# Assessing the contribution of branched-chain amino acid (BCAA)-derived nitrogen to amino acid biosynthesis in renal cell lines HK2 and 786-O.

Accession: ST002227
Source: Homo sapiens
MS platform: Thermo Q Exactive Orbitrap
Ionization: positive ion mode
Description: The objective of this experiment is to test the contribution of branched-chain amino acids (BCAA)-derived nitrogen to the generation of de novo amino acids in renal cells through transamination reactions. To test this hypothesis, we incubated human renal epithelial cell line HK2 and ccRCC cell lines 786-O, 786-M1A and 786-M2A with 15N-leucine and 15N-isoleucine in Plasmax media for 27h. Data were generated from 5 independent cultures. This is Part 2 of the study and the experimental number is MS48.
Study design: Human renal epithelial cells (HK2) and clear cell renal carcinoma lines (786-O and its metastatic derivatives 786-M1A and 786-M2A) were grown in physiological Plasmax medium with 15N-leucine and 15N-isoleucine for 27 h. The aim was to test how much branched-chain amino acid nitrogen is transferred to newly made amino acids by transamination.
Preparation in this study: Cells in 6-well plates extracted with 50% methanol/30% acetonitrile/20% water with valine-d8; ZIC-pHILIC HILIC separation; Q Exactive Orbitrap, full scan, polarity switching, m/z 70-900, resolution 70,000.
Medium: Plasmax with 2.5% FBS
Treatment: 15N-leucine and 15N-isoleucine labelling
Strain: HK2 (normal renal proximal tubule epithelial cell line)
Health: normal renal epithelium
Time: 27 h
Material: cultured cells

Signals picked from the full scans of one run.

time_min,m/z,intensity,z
6.37,138.052,2.0e6,-
6.39,116.058,4.7e6,1
6.39,116.037,2.2e6,-
6.42,116.083,3.3e6,-
6.42,116.080,1.8e6,-
6.44,84.044,1.5e6,-
6.48,116.105,2.2e6,-
6.54,83.060,2.4e6,-
6.56,126.136,2.0e6,-
6.62,83.060,2.3e6,-
6.96,100.112,1.4e6,1
7.02,501.052,3.1e6,-
7.02,136.075,1.9e6,-
7.02,122.081,1.9e6,-
7.08,713.064,2.2e7,-
7.08,717.058,1.0e7,1
7.08,444.055,3.4e6,-
7.08,503.049,1.7e6,-
7.08,721.052,1.4e6,1
7.10,162.112,5.7e8,-
7.10,446.052,3.4e6,-
7.10,448.049,2.3e6,-
7.10,552.059,1.6e6,-
7.13,391.052,1.5e6,-
7.15,711.067,1.9e7,1
7.15,715.061,1.8e7,1
7.15,709.070,1.0e7,1
7.15,719.055,4.5e6,1
7.15,162.105,4.4e6,1
7.15,340.046,2.9e6,-
7.15,497.058,2.9e6,-
7.15,707.073,2.5e6,1
7.15,162.090,2.5e6,-
7.15,714.062,2.0e6,-
7.17,499.055,4.3e6,-
7.17,338.049,3.6e6,-
7.17,336.052,2.0e6,-
7.17,285.046,1.3e6,-
7.21,162.112,6.9e8,-
7.25,104.070,3.1e6,-
7.27,162.112,8.8e8,1
7.27,182.081,3.7e7,1
7.27,136.075,8.1e6,1
7.27,165.054,6.5e6,1
7.27,163.109,3.5e6,-
7.27,123.044,2.5e6,-
7.27,102.091,1.7e6,1
7.32,117.067,1.7e6,-
7.34,83.060,2.5e6,-
7.34,162.095,1.3e6,-
7.34,162.127,1.3e6,-
7.36,104.070,4.9e6,-
7.38,114.091,2.6e6,-
7.38,101.071,1.6e6,-
7.42,162.130,2.0e6,-
7.47,124.087,2.1e6,-
7.49,116.070,6.6e7,1
7.49,118.086,1.5e7,-
7.49,239.138,6.3e6,-
7.49,204.122,5.0e6,-
7.49,162.106,3.8e6,-
7.49,117.067,3.8e6,1
7.49,117.074,3.6e6,1
7.49,162.120,3.3e6,-
7.49,146.117,2.3e6,-
7.49,114.066,2.1e6,-
7.51,114.091,2.8e6,-
7.53,111.066,1.5e6,-
7.66,101.071,1.7e6,-
7.68,124.087,2.0e6,-
7.70,104.070,1.6e7,1
7.81,104.070,1.8e7,-
7.81,205.068,1.4e7,1
7.83,83.060,2.0e6,-
7.89,118.086,1.7e6,-
7.95,83.060,1.9e6,-
8.00,100.112,1.4e6,-
8.10,247.057,1.9e6,1
8.23,104.070,6.6e6,-
8.33,83.060,2.0e6,-
8.35,100.112,1.4e6,-
8.48,114.091,2.9e6,1
8.48,111.066,2.3e6,-
8.48,83.060,2.1e6,-
8.48,101.071,1.8e6,-
8.48,100.112,1.5e6,-
8.48,141.113,1.5e6,-
8.76,100.112,1.7e6,1
8.76,141.113,1.4e6,-
8.76,203.052,1.3e6,-
8.84,120.065,6.5e7,1
8.86,234.076,3.2e7,1
8.86,101.071,1.7e6,-
8.88,102.055,9.3e6,1
8.90,250.050,1.9e6,-
8.92,212.094,7.1e7,1
8.92,194.084,1.1e7,1
8.92,83.060,2.2e6,-
8.94,104.070,1.1e7,-
8.94,190.107,5.0e6,1
8.94,216.066,2.4e6,1
8.96,128.017,1.4e6,-
9.01,167.048,2.6e6,1
9.01,148.003,1.5e6,-
9.03,126.022,3.3e7,1
9.03,349.116,2.5e6,1
9.07,132.065,4.4e6,-
9.07,141.113,1.4e6,-
9.18,114.091,2.8e6,-
9.20,171.112,9.6e6,-
9.20,146.980,4.1e6,-
9.22,132.065,4.4e7,1
9.22,90.055,1.5e7,-
9.22,91.052,1.4e6,-
9.26,132.076,3.2e8,-
9.26,114.091,2.6e6,-
9.28,91.052,5.2e6,-
9.32,178.058,1.8e6,-
9.35,132.076,1.6e9,-
9.35,133.073,1.6e7,-
9.35,110.071,6.1e6,1
9.37,100.112,2.0e6,-
9.39,90.055,6.5e7,1
9.39,154.058,3.4e6,-
9.39,104.107,1.3e6,-
9.41,132.072,1.8e7,-
9.41,132.092,1.2e7,-
9.41,91.052,7.0e6,-
9.41,132.059,6.9e6,-
9.41,325.153,2.1e6,-
9.45,132.076,2.4e9,1
9.45,136.047,1.7e6,-
9.47,263.145,2.9e7,1
9.47,343.163,4.4e6,-
9.49,133.079,1.2e8,1
9.49,132.071,1.9e7,-
9.49,132.080,1.5e7,-
9.49,132.061,1.0e7,-
9.49,132.070,5.7e6,-
9.49,132.084,4.4e6,-
9.49,132.086,3.6e6,-
9.51,133.073,2.7e7,-
9.53,114.066,7.6e6,-
9.53,132.088,4.2e6,-
9.53,104.107,3.8e6,-
9.53,542.230,2.3e6,-
9.53,285.127,1.7e6,-
9.53,132.032,1.4e6,-
9.55,389.178,1.1e7,-
9.55,132.117,5.5e6,-
9.55,132.099,1.5e6,-
9.57,90.055,2.8e7,-
9.57,284.105,3.4e6,-
9.57,132.036,3.0e6,-
9.57,411.160,2.8e6,-
9.57,290.133,1.8e6,-
9.57,515.211,1.4e6,-
9.59,132.063,5.6e6,1
9.62,83.060,2.7e6,-
9.62,361.086,1.7e6,-
9.62,390.182,1.6e6,-
9.64,258.109,4.2e8,1
9.64,537.193,1.1e7,1
9.64,132.093,8.7e6,-
9.64,362.082,6.2e6,1
9.64,104.107,5.0e6,-
9.64,132.118,4.6e6,-
9.64,259.107,1.6e6,-
9.66,280.091,3.2e7,1
9.66,491.178,2.8e6,1
9.66,296.065,1.9e6,-
9.72,110.071,6.1e6,-
9.72,129.066,4.6e6,-
9.72,133.082,1.6e6,-
9.74,90.055,1.4e7,-
9.74,100.112,2.3e6,-
9.78,104.070,7.0e6,-
9.80,110.071,8.4e6,1
9.82,156.076,6.2e7,1
9.84,116.070,1.4e6,-
9.91,114.091,2.7e6,-
9.91,349.116,2.0e6,1
9.91,111.066,1.7e6,-
9.93,178.058,2.0e6,-
9.93,169.058,1.6e6,-
9.99,110.071,6.2e6,-
10.01,146.980,4.2e6,-
10.01,131.047,2.3e6,1
10.01,101.071,2.1e6,-
10.03,114.091,2.6e6,-
10.03,84.044,1.9e6,-
10.07,147.076,6.9e7,1
10.07,130.050,4.7e7,1
10.07,169.058,4.9e6,-
10.07,101.071,2.3e6,1
10.07,133.073,2.3e6,-
10.10,148.073,5.7e6,1
10.10,84.044,2.1e6,1
10.12,171.076,3.8e6,1
10.12,131.047,3.0e6,-
10.14,133.060,4.3e6,1
10.14,155.042,1.5e6,-
10.16,111.117,1.3e6,1
10.26,133.060,2.1e6,-
10.28,90.055,1.2e7,1
10.28,146.165,2.1e6,1
10.31,114.091,2.5e6,-
10.31,86.060,1.9e6,1
10.33,146.980,4.8e6,1
10.33,133.080,3.1e6,-
10.33,87.044,1.7e6,1
10.35,111.066,1.7e6,-
10.39,104.070,1.8e7,1
10.39,280.091,2.7e6,1
10.39,445.163,1.6e6,1
10.39,139.017,1.4e6,-
10.41,234.076,1.9e7,1
10.41,250.050,2.7e6,1
10.43,541.159,1.9e6,1
10.45,118.086,2.6e6,1
10.47,170.057,5.9e6,-
10.47,519.177,5.8e6,1
10.47,331.067,4.1e6,-
10.47,346.046,1.9e6,-
10.47,76.039,1.6e6,-
10.49,330.072,2.3e7,1
10.51,308.090,3.4e8,1
10.51,309.087,6.4e7,-
10.51,106.050,6.8e6,-
10.51,179.048,3.7e6,1
10.51,311.082,2.4e6,1
10.51,615.173,1.9e6,1
10.53,149.057,8.2e7,1
10.53,233.058,1.7e6,-
10.55,131.053,5.0e6,1
10.55,103.052,3.0e6,-
10.55,148.053,2.8e6,-
10.55,637.155,1.5e6,1
10.60,172.073,2.0e6,1
10.60,190.070,1.6e6,-
10.62,148.060,5.0e8,1
10.62,130.050,1.2e8,1
10.62,149.057,1.2e8,1
10.62,131.047,2.8e7,1
10.62,102.055,1.9e7,1
10.62,84.044,1.3e7,1
10.62,171.076,8.0e6,1
10.62,85.041,2.8e6,-
10.64,103.052,4.8e6,-
10.64,83.060,2.0e6,1
10.68,148.078,1.9e6,-
10.72,664.114,2.9e7,1
10.74,332.561,1.7e7,2
10.74,542.067,1.7e6,1
10.76,212.094,1.1e8,1
10.76,216.062,2.8e7,1
10.76,194.084,1.1e7,-
10.76,238.044,5.1e6,1
10.76,123.055,5.0e6,1
10.76,427.149,2.8e6,1
10.76,114.091,2.3e6,-
10.76,198.052,1.9e6,-
10.79,227.113,4.5e6,1
10.79,473.118,1.7e6,1
10.79,449.131,1.4e6,1
10.81,361.182,3.1e6,1
10.85,102.055,2.9e6,-
10.87,190.107,4.4e6,1
10.87,114.091,2.5e6,-
10.89,100.112,3.4e6,-
10.91,176.055,7.3e6,1
10.91,198.037,3.3e6,1
10.93,134.044,2.4e7,1
10.93,135.041,5.8e6,1
10.93,158.044,2.3e6,1
10.96,176.102,8.2e7,1
10.96,159.076,4.7e7,1
10.96,113.071,2.5e6,1
10.96,88.039,2.0e6,-
10.96,84.044,1.6e6,-
10.96,111.066,1.4e6,-
10.98,104.070,1.1e7,-
10.98,214.058,1.5e6,-
11.00,198.084,1.2e7,1
11.00,245.112,2.6e6,1
11.02,114.091,2.4e6,-
11.02,101.071,1.6e6,1
11.10,114.091,2.6e6,-
11.15,250.050,3.3e6,-
11.17,156.042,1.4e6,-
11.19,100.112,1.3e7,-
11.19,184.081,4.1e6,-
11.21,146.165,3.0e6,-
11.21,445.163,2.9e6,1
11.21,395.160,2.4e6,-
11.25,184.073,6.5e8,1
11.25,417.142,5.7e6,1
11.25,367.138,4.2e6,1
11.25,185.070,2.2e6,1
11.25,389.120,2.2e6,1
11.25,124.999,1.6e6,-
11.29,184.140,1.3e6,-
11.32,206.055,2.3e7,1
11.32,184.080,2.6e6,-
11.32,184.084,1.8e6,-
11.32,284.032,1.7e6,-
11.34,100.112,2.2e7,-
11.34,184.066,4.5e6,-
11.34,114.091,2.6e6,-
11.40,101.115,1.8e6,-
11.44,184.100,1.7e6,-
11.44,184.050,1.5e6,-
11.48,146.165,3.6e6,1
11.50,216.066,2.5e6,1
11.52,234.076,3.5e7,1
11.52,489.113,4.6e6,1
11.52,203.052,1.4e6,1
11.55,183.110,1.9e6,1
11.55,83.060,1.8e6,-
11.59,399.143,2.2e7,-
11.59,104.070,7.5e6,-
11.59,400.140,3.8e6,-
11.59,161.128,1.8e6,1
11.59,401.138,1.4e6,1
11.63,367.138,1.8e6,-
11.65,262.050,2.9e7,1
11.65,608.086,4.9e6,1
11.65,184.066,2.7e6,-
11.65,395.108,2.1e6,1
11.65,204.086,1.8e6,1
11.65,395.160,1.6e6,1
11.67,212.042,1.1e8,1
11.67,132.076,1.6e7,1
11.67,234.024,3.8e6,1
11.67,216.014,2.4e6,-
11.67,290.019,2.2e6,-
11.67,423.077,2.0e6,-
11.67,83.060,1.5e6,-
11.73,104.107,1.3e7,-
11.88,146.165,4.3e6,-
11.88,139.017,1.9e6,-
11.90,105.110,3.0e6,1
11.92,104.107,5.2e7,1
11.92,335.072,2.4e6,1
11.98,139.017,1.8e6,1
11.98,156.076,1.6e6,-
12.00,104.070,8.8e6,-
12.00,114.091,3.4e6,-
12.00,142.026,3.1e6,-
12.02,104.107,2.9e7,-
12.02,131.118,4.7e6,1
12.02,263.123,2.4e6,1
12.07,308.090,4.0e6,1
12.07,148.060,1.7e6,1
12.09,142.026,3.3e6,1
12.09,428.035,2.2e6,-
12.09,132.076,2.1e6,1
12.13,223.074,3.3e6,1
12.23,265.111,2.1e6,-
12.38,144.982,3.0e7,1
12.44,405.008,1.6e6,-
12.46,239.138,3.8e6,-
12.46,422.034,1.4e6,-
12.48,584.087,2.3e6,1
12.69,618.944,2.4e6,-
12.69,707.078,1.6e6,-
12.71,618.694,3.4e6,1
12.71,618.320,2.3e6,-
12.71,618.196,2.1e6,-
12.71,706.935,1.7e6,-
12.73,617.821,1.4e6,-
12.75,618.819,3.2e6,-
12.75,618.445,2.9e6,-
12.75,617.946,2.3e6,-
12.75,618.071,2.2e6,-
12.75,706.650,1.6e6,1
12.75,707.220,1.5e6,-
12.75,706.080,1.4e6,-
12.78,618.569,3.2e6,2
12.78,706.792,2.0e6,1
12.80,277.102,2.6e6,1
12.82,242.641,1.3e6,2
12.82,706.508,1.3e6,1
12.84,305.097,1.2e7,1
12.84,327.079,3.1e6,1
12.86,148.060,3.2e6,1
12.86,306.094,2.8e6,1
13.20,710.787,1.8e6,-
13.20,710.218,1.7e6,-
13.20,710.502,1.6e6,1
13.22,139.017,2.0e6,-
13.22,710.644,1.8e6,-
13.22,621.566,1.5e6,2
13.24,508.001,5.2e6,1
13.24,710.075,1.9e6,-
13.24,709.932,1.8e6,1
13.30,709.789,1.5e6,-
13.30,132.076,1.4e6,-
13.34,710.360,1.8e6,1
13.41,203.150,2.8e6,1
